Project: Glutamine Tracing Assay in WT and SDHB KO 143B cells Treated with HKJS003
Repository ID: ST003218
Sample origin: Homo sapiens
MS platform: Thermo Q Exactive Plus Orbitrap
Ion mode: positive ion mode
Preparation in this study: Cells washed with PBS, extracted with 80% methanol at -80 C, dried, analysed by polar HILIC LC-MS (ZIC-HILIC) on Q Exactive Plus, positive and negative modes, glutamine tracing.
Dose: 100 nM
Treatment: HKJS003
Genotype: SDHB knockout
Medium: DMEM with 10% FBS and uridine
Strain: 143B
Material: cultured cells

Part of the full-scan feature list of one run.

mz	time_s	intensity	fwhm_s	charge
124.112	388	4.1e4	42	-
154.134	388	3.9e4	22	-
192.138	388	3.7e4	30	-
118.082	389	4.9e5	9	-
258.072	389	2.5e5	13	-
320.143	389	1.6e5	17	-
196.064	389	1.3e5	14	-
256.059	389	8.6e4	17	-
122.097	389	8.2e4	52	-
373.138	389	7.5e4	19	-
113.071	389	6.4e4	49	-
684.203	389	5.1e4	51	-
221.092	389	4.5e4	23	-
148.994	389	4.4e4	30	-
134.102	389	3.5e4	12	-
292.082	389	3.5e4	12	-
167.016	389	3.3e4	26	-
116.071	390	5.0e5	6	-
129.102	390	4.9e5	17	1
83.061	390	4.6e5	9	1
84.081	390	4.3e5	12	-
80.050	390	3.5e5	19	-
298.161	390	2.4e5	13	-
158.118	390	1.6e5	20	-
194.085	390	1.5e5	29	-
291.085	390	1.2e5	12	-
194.103	390	1.0e5	16	-
418.178	390	8.8e4	14	-
203.077	390	8.6e4	14	-
168.158	390	6.4e4	20	-
224.106	390	5.3e4	12	-
146.154	390	4.6e4	46	-
109.102	390	4.5e4	43	-
315.172	390	4.4e4	12	-
190.050	390	4.3e4	16	-
174.149	390	4.2e4	43	-
452.128	390	4.1e4	12	-
143.118	390	3.8e4	41	-
137.107	390	3.5e4	7	-
70.066	392	3.6e5	6	-
760.585	392	1.4e5	17	-
313.067	392	1.0e5	16	-
105.045	392	9.2e4	48	-
107.967	392	9.2e4	36	-
267.158	392	8.9e4	29	-
786.600	392	7.3e4	16	-
163.047	392	7.2e4	16	-
310.176	392	6.5e4	13	-
315.062	392	5.6e4	10	-
261.145	392	5.0e4	25	-
164.930	392	5.0e4	14	-
151.087	392	4.3e4	33	-
126.055	392	4.0e4	42	-
258.054	392	4.0e4	12	-
206.191	392	3.6e4	16	-
124.087	393	4.0e5	40	-
288.203	393	3.8e5	19	-
222.108	393	2.2e5	19	-
374.214	393	2.1e5	12	-
140.068	393	1.7e5	14	-
396.196	393	9.5e4	7	-
746.605	393	9.0e4	19	1
341.104	393	8.5e4	13	-
356.218	393	8.0e4	13	-
293.080	393	7.1e4	10	-
263.135	393	7.0e4	20	-
314.065	393	5.5e4	10	-
303.133	393	5.0e4	13	-
198.975	393	4.4e4	13	-
420.332	393	4.3e4	12	-
186.076	393	4.1e4	35	-
380.337	393	3.6e4	19	-
247.028	393	3.5e4	13	-
188.054	393	3.4e4	9	-
279.116	393	3.4e4	14	-
257.124	395	1.6e5	17	-
222.116	395	1.5e5	20	-
257.057	395	7.9e4	16	-
145.134	395	6.7e4	51	-
126.128	395	5.9e4	32	-
168.978	395	5.3e4	51	-
222.135	395	5.0e4	16	-
319.055	395	5.0e4	29	-
281.113	395	4.0e4	19	-
89.073	395	3.9e4	45	-
178.119	395	3.9e4	16	-
167.082	395	3.8e4	10	-
168.139	395	3.7e4	38	-
200.165	395	3.5e4	10	-
136.076	396	5.3e5	4	-
152.057	396	3.0e5	16	-
112.113	396	1.8e5	101	-
217.118	396	1.5e5	22	-
118.128	396	6.0e4	7	-
115.095	396	4.9e4	12	-
89.060	396	4.5e4	42	-
270.145	398	9.8e4	22	-
103.087	398	6.4e4	30	-
213.160	398	5.3e4	63	-
155.118	398	5.2e4	46	-
